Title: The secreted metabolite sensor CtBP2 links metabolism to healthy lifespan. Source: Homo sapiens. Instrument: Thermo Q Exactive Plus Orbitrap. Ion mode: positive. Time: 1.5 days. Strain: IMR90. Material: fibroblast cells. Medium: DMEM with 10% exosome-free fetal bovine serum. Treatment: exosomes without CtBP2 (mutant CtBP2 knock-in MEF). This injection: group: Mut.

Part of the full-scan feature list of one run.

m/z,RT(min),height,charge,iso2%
113.060,12.22,1.3e4,-,-
122.974,12.26,1.9e4,-,-
104.963,12.26,1.8e4,-,-
162.969,12.26,1.7e4,-,-
90.948,12.26,1.6e4,-,-
164.948,12.26,1.5e4,-,-
205.988,12.26,1.3e4,-,-
113.060,12.32,1.3e4,-,-
294.118,12.36,1.9e4,-,-
170.980,12.37,2.1e4,-,-
148.042,12.38,7.0e4,1,4
432.166,12.38,2.0e4,2,-
113.060,12.38,1.4e4,-,-
118.086,12.39,1.3e5,-,-
409.070,12.39,3.4e4,1,10
232.004,12.39,2.5e4,1,8
216.030,12.39,1.3e4,-,-
425.044,12.39,1.9e4,-,-
141.091,12.40,1.7e4,1,-
115.075,12.40,1.6e4,-,-
152.969,12.41,1.7e4,-,-
118.086,12.46,1.3e5,-,-
141.091,12.47,1.7e4,-,-
169.086,12.47,1.3e4,-,-
65.060,12.48,1.2e5,-,-
87.080,12.48,3.8e4,-,-
168.979,12.54,1.3e5,1,26
164.984,12.54,7.7e4,-,-
132.958,12.54,3.4e4,-,-
182.995,12.54,3.4e4,-,-
196.974,12.54,3.2e4,-,-
180.979,12.54,3.1e4,-,-
184.995,12.54,2.8e4,-,-
182.958,12.54,2.3e4,-,-
172.975,12.54,1.5e4,-,-
164.948,12.54,1.4e4,-,-
136.953,12.55,3.2e4,-,-
122.974,12.55,2.0e4,-,-
148.973,12.55,2.0e4,-,-
191.972,12.55,1.8e4,-,-
178.963,12.55,1.4e4,-,-
87.044,12.55,1.3e4,-,-
132.958,12.58,2.2e4,-,-
528.192,12.62,2.1e4,1,-
513.708,12.63,1.3e5,2,-
516.186,12.63,3.1e4,2,-
424.168,12.63,2.6e4,2,-
482.197,12.64,2.5e4,-,-
532.154,12.65,4.0e4,2,-
118.086,12.78,1.3e5,-,-
69.112,12.78,1.3e4,-,-
272.131,12.81,1.7e4,-,-
141.091,12.81,1.5e4,-,-
99.044,12.81,1.3e4,-,-
69.113,12.84,5.0e4,-,-
290.142,12.86,2.3e4,1,-
113.060,12.86,1.3e4,-,-
152.969,12.89,1.5e4,-,-
99.044,12.91,1.2e4,-,-
276.126,12.92,1.4e4,-,-
132.958,12.93,3.7e4,-,-
308.064,12.93,1.4e4,-,-
164.984,12.94,9.9e4,-,-
182.995,12.94,4.4e4,-,-
170.980,12.94,3.5e4,-,-
184.995,12.94,2.9e4,-,-
205.987,12.94,1.6e4,-,-
141.091,12.94,1.4e4,-,-
154.964,12.94,1.2e4,-,-
69.113,12.95,4.7e4,-,-
594.734,12.96,1.4e4,-,-
194.048,12.97,1.0e5,1,4
586.221,12.97,6.3e4,2,-
141.091,12.98,1.5e4,1,-
176.037,13.03,2.7e4,-,-
104.963,13.03,2.0e4,-,-
90.948,13.03,1.7e4,-,-
164.948,13.03,1.7e4,-,-
106.964,13.03,1.3e4,-,-
168.979,13.03,1.3e5,1,20
132.958,13.03,5.2e4,-,-
136.953,13.03,3.6e4,-,-
180.979,13.03,3.5e4,-,-
122.974,13.03,2.7e4,-,-
196.974,13.03,2.5e4,-,-
148.973,13.03,2.2e4,-,-
162.969,13.03,2.0e4,-,-
182.958,13.03,2.0e4,-,-
178.963,13.03,1.5e4,-,-
163.977,13.03,1.4e4,-,-
154.964,13.03,1.2e4,-,-
69.113,13.04,4.9e4,-,-
141.091,13.06,1.5e4,-,-
113.060,13.06,1.2e4,-,-
132.958,13.07,5.3e4,-,-
152.969,13.07,2.4e4,-,-
470.143,13.08,8.2e4,1,3
87.044,13.15,1.4e4,-,-
65.060,13.16,1.1e5,-,-
141.091,13.18,1.5e4,-,-
391.283,13.20,2.7e4,-,-
65.060,13.28,1.1e5,-,-
141.091,13.29,1.4e4,-,-
132.958,13.30,4.2e4,-,-
170.980,13.30,2.2e4,-,-
152.969,13.30,1.8e4,-,-
118.942,13.30,1.3e4,-,-
163.977,13.30,1.2e4,-,-
118.086,13.33,1.2e5,-,-
87.044,13.33,1.4e4,-,-
99.044,13.33,1.2e4,-,-
141.091,13.35,1.5e4,-,-
284.079,13.39,4.8e4,-,-
141.091,13.41,1.7e4,-,-
167.013,13.41,3.4e4,-,-
132.958,13.41,3.0e4,-,-
118.086,13.44,1.2e5,-,-
201.102,13.44,1.2e4,-,-
69.113,13.46,5.2e4,-,-
69.112,13.46,1.4e4,-,-
87.044,13.48,1.5e4,-,-
141.091,13.48,1.7e4,-,-
113.060,13.48,1.4e4,-,-
113.060,13.51,1.3e4,-,-
157.086,13.52,1.5e4,-,-
132.958,13.53,1.6e4,-,-
164.984,13.56,5.3e4,-,-
184.995,13.56,2.3e4,-,-
182.995,13.56,2.0e4,-,-
205.987,13.56,1.6e4,-,-
141.091,13.63,1.5e4,-,-
113.060,13.67,1.4e4,-,-
218.138,13.67,1.9e4,-,-
660.988,13.67,1.2e4,-,-
169.086,13.70,1.3e4,-,-
65.060,13.76,1.3e5,-,-
201.112,13.77,1.9e4,-,-
167.013,13.79,3.5e4,-,-
87.044,13.80,1.7e4,-,-
136.953,13.80,3.3e4,-,-
122.974,13.80,2.4e4,-,-
164.948,13.80,2.2e4,-,-
162.969,13.80,2.0e4,-,-
152.969,13.80,2.0e4,-,-
104.963,13.80,1.9e4,-,-
182.958,13.80,1.9e4,-,-
90.948,13.80,1.9e4,-,-
106.964,13.80,1.4e4,-,-
118.942,13.80,1.3e4,-,-
118.086,13.83,1.3e5,-,-
113.060,13.86,1.3e4,-,-
659.984,13.89,1.2e5,-,-
141.091,13.95,1.7e4,-,-
65.060,13.99,1.2e5,-,-
118.086,13.99,1.2e5,-,-
69.113,13.99,5.2e4,-,-
113.060,13.99,1.3e4,-,-
166.986,14.01,1.3e4,-,-
169.086,14.01,1.2e4,-,-
69.113,14.05,5.2e4,-,-
132.958,14.05,1.9e4,-,-
118.086,14.06,1.3e5,-,-
644.010,14.07,1.4e4,-,-
65.060,14.08,1.1e5,-,-
69.113,14.09,4.4e4,-,-
191.972,14.12,3.2e4,1,-
182.995,14.12,2.4e4,-,-
184.995,14.12,2.3e4,-,-
152.969,14.12,2.0e4,-,-
205.987,14.12,2.0e4,-,-
141.091,14.16,1.6e4,-,-
92.016,14.18,2.6e4,-,-
132.958,14.18,3.7e4,-,-
489.997,14.20,1.6e4,-,-
219.047,14.23,1.0e5,1,9
111.026,14.23,2.8e4,-,-
731.048,14.23,1.8e4,1,-
328.066,14.23,1.7e4,-,-
92.016,14.24,4.8e4,-,-
224.128,14.24,2.3e4,-,-
113.060,14.24,1.3e4,-,-
118.086,14.24,1.4e5,-,-
132.958,14.24,2.5e4,-,-
152.969,14.26,1.7e4,-,-
249.155,14.27,1.8e4,1,-
205.987,14.27,1.4e4,-,-
380.977,14.27,1.3e4,-,-
163.976,14.27,1.3e4,-,-
181.987,14.28,6.7e4,-,-
184.995,14.28,2.0e4,-,-
141.091,14.30,1.4e4,-,-
74.096,14.34,5.4e4,-,-
141.091,14.34,1.7e4,-,-
164.984,14.37,9.0e4,-,-
132.958,14.37,3.8e4,-,-
180.979,14.37,2.8e4,-,-
126.022,14.37,2.8e4,-,-
184.995,14.37,2.8e4,-,-
182.958,14.37,2.3e4,-,-
122.974,14.37,1.9e4,-,-
137.029,14.37,1.7e4,-,-
196.003,14.37,1.2e4,-,-
118.086,14.37,1.3e5,-,-
113.060,14.37,1.3e4,-,-
182.995,14.39,3.7e4,-,-
170.980,14.39,3.6e4,-,-
88.112,14.39,3.4e4,-,-
152.969,14.39,2.3e4,-,-
178.964,14.39,1.8e4,-,-
172.975,14.39,1.6e4,-,-
154.964,14.39,1.5e4,-,-
186.991,14.39,1.3e4,-,-
69.112,14.43,1.2e4,-,-
118.086,14.45,1.3e5,-,-
69.113,14.46,5.2e4,-,-
168.979,14.50,1.4e5,1,25
164.984,14.50,1.0e5,-,-
136.953,14.50,4.1e4,-,-
182.995,14.50,3.7e4,-,-
196.974,14.50,2.8e4,-,-
184.995,14.50,2.6e4,-,-
148.973,14.50,2.1e4,-,-
164.948,14.50,1.9e4,-,-
178.964,14.50,1.8e4,-,-
162.969,14.50,1.6e4,-,-
172.975,14.50,1.6e4,-,-
166.986,14.50,1.5e4,-,-
154.964,14.50,1.3e4,-,-
113.060,14.52,1.2e4,-,-
141.091,14.55,1.6e4,-,-
132.958,14.56,3.1e4,-,-
87.044,14.56,1.7e4,-,-
69.113,14.58,5.2e4,-,-
118.086,14.59,1.3e5,-,-
69.112,14.59,1.4e4,-,-
113.060,14.65,1.2e4,-,-
118.086,14.67,1.2e5,-,-
99.044,14.70,1.2e4,-,-
65.060,14.71,1.2e5,-,-
69.113,14.72,5.3e4,-,-
113.060,14.72,1.3e4,-,-
118.086,14.73,1.2e5,-,-
118.086,14.75,1.2e5,-,-
168.979,14.81,9.4e4,1,-
132.958,14.81,4.4e4,-,-
118.942,14.81,1.4e4,-,-
118.086,14.82,1.2e5,-,-
69.113,14.84,5.2e4,-,-
69.112,14.84,1.4e4,-,-
118.086,14.87,1.2e5,-,-
113.060,14.87,1.4e4,-,-
141.091,14.88,1.5e4,-,-
166.986,14.88,1.2e4,-,-
118.086,14.90,1.3e5,-,-
141.091,14.95,1.7e4,-,-
213.026,14.95,1.3e4,-,-
425.044,14.95,1.2e4,1,-
69.113,14.98,5.3e4,-,-
168.979,15.00,6.2e4,-,-
182.958,15.00,1.3e4,-,-
132.958,15.01,6.1e4,-,-
136.953,15.01,3.0e4,-,-
122.974,15.01,2.4e4,-,-
164.948,15.01,2.4e4,-,-
152.969,15.01,2.3e4,-,-
90.948,15.01,2.0e4,-,-
104.963,15.01,1.9e4,-,-
118.942,15.01,1.9e4,-,-
162.969,15.01,1.9e4,-,-
106.964,15.01,1.5e4,-,-
169.086,15.01,1.3e4,-,-
141.091,15.08,1.5e4,1,-
77.023,15.10,1.8e4,-,-
113.060,15.10,1.3e4,-,-
69.113,15.14,5.1e4,-,-
624.033,15.14,1.9e4,-,-
644.010,15.15,1.4e4,-,-
132.958,15.16,2.7e4,-,-
167.013,15.17,3.6e4,-,-
69.112,15.18,1.4e4,-,-
118.086,15.19,1.2e5,-,-
141.091,15.19,1.5e4,-,-
118.086,15.22,1.2e5,-,-
215.128,15.23,2.1e4,-,-
87.044,15.24,2.0e4,-,-
141.091,15.24,1.7e4,-,-
113.060,15.25,1.3e4,-,-
69.113,15.29,5.1e4,-,-
141.091,15.31,1.5e4,-,-
132.958,15.33,1.5e4,-,-
73.065,15.33,4.6e4,-,-
69.113,15.35,5.1e4,-,-
141.091,15.37,1.6e4,-,-
132.958,15.38,1.6e4,-,-
118.086,15.42,1.2e5,-,-
113.060,15.42,1.3e4,-,-
667.087,15.47,3.3e4,-,-
152.969,15.47,1.5e4,-,-
168.979,15.51,1.3e5,-,-
132.958,15.51,6.6e4,-,-
136.953,15.51,3.4e4,-,-
180.979,15.51,3.0e4,-,-
122.974,15.51,2.9e4,-,-
162.969,15.51,2.4e4,-,-
164.948,15.51,2.4e4,-,-
182.958,15.51,2.3e4,-,-
90.948,15.51,2.2e4,-,-
104.963,15.51,2.0e4,-,-
106.964,15.51,1.9e4,-,-
205.987,15.51,1.7e4,-,-
163.976,15.51,1.6e4,-,-
118.942,15.51,1.5e4,-,-
178.963,15.51,1.4e4,-,-
172.975,15.51,1.3e4,-,-
73.065,15.58,4.8e4,1,-
87.044,15.58,1.9e4,-,-
65.060,15.59,1.3e5,-,-
118.086,15.59,1.2e5,-,-
113.060,15.59,1.3e4,-,-
69.113,15.60,5.3e4,-,-
623.032,15.61,1.2e5,-,-
69.113,15.62,5.2e4,-,-
118.086,15.64,1.2e5,-,-
137.029,15.65,3.2e4,-,-
132.958,15.65,2.9e4,-,-
119.019,15.65,1.4e4,-,-
130.050,15.68,1.3e4,-,-
65.060,15.71,1.1e5,-,-
141.091,15.71,1.6e4,-,-
111.011,15.73,1.5e4,-,-
132.958,15.75,6.7e4,-,-
136.953,15.75,2.9e4,-,-
164.948,15.75,2.2e4,-,-
152.969,15.75,2.2e4,-,-
104.963,15.75,2.0e4,-,-
90.948,15.75,1.8e4,-,-
118.942,15.75,1.7e4,-,-
162.969,15.75,1.6e4,-,-
106.964,15.75,1.3e4,-,-
168.979,15.76,1.1e5,1,23
164.984,15.76,6.8e4,-,-
84.960,15.76,4.1e4,-,-
182.995,15.76,2.8e4,-,-
184.995,15.76,2.4e4,-,-
196.974,15.76,2.2e4,-,-
191.972,15.76,2.0e4,-,-
137.046,15.77,1.8e4,-,-
269.088,15.78,7.2e4,1,-
113.060,15.78,1.3e4,-,-
141.091,15.79,1.6e4,-,-
132.958,15.81,4.0e4,-,-
153.041,15.82,1.9e4,-,-
141.091,15.83,1.5e4,-,-
113.060,15.84,1.3e4,-,-
118.086,15.85,1.3e5,-,-
132.958,15.88,4.6e4,-,-
69.112,15.90,1.4e4,-,-
69.113,15.91,4.5e4,-,-
141.091,15.93,1.6e4,-,-
88.112,15.95,3.3e4,-,-
122.096,15.97,1.8e4,-,-
113.060,16.00,1.3e4,-,-
132.958,16.01,2.3e4,-,-
118.086,16.02,1.4e5,-,-
118.086,16.10,1.4e5,-,-
152.969,16.10,2.6e4,-,-
104.963,16.10,2.4e4,-,-
148.973,16.10,2.1e4,-,-
241.951,16.10,2.0e4,-,-
106.964,16.10,1.4e4,-,-
259.961,16.10,1.3e4,-,-
283.045,16.10,8.2e4,1,2
424.064,16.10,2.4e4,-,-
118.942,16.12,1.3e4,-,-
141.091,16.15,1.6e4,-,-
113.060,16.16,1.4e4,-,-
118.086,16.17,1.3e5,-,-
69.113,16.17,4.5e4,-,-
87.044,16.17,2.1e4,-,-
325.092,16.22,1.4e4,-,-
249.155,16.24,1.7e4,-,-
498.208,16.26,1.7e4,1,-
113.060,16.29,1.3e4,-,-
132.958,16.31,3.4e4,-,-
153.523,16.31,3.0e4,-,-
576.660,16.31,2.1e4,2,-
405.095,16.32,4.1e4,-,-
137.548,16.32,1.4e4,-,-
243.099,16.32,1.2e4,-,-
339.107,16.35,6.6e4,1,-
367.126,16.35,1.3e4,-,-
149.002,16.35,1.3e4,-,-
98.984,16.35,1.3e4,-,-
185.070,16.36,4.6e4,1,-
286.597,16.36,1.7e4,-,-
552.210,16.36,1.7e4,-,-
522.173,16.36,1.4e4,1,-
641.738,16.37,2.8e4,-,-
178.566,16.37,1.6e4,-,-
189.839,16.37,1.6e4,-,-
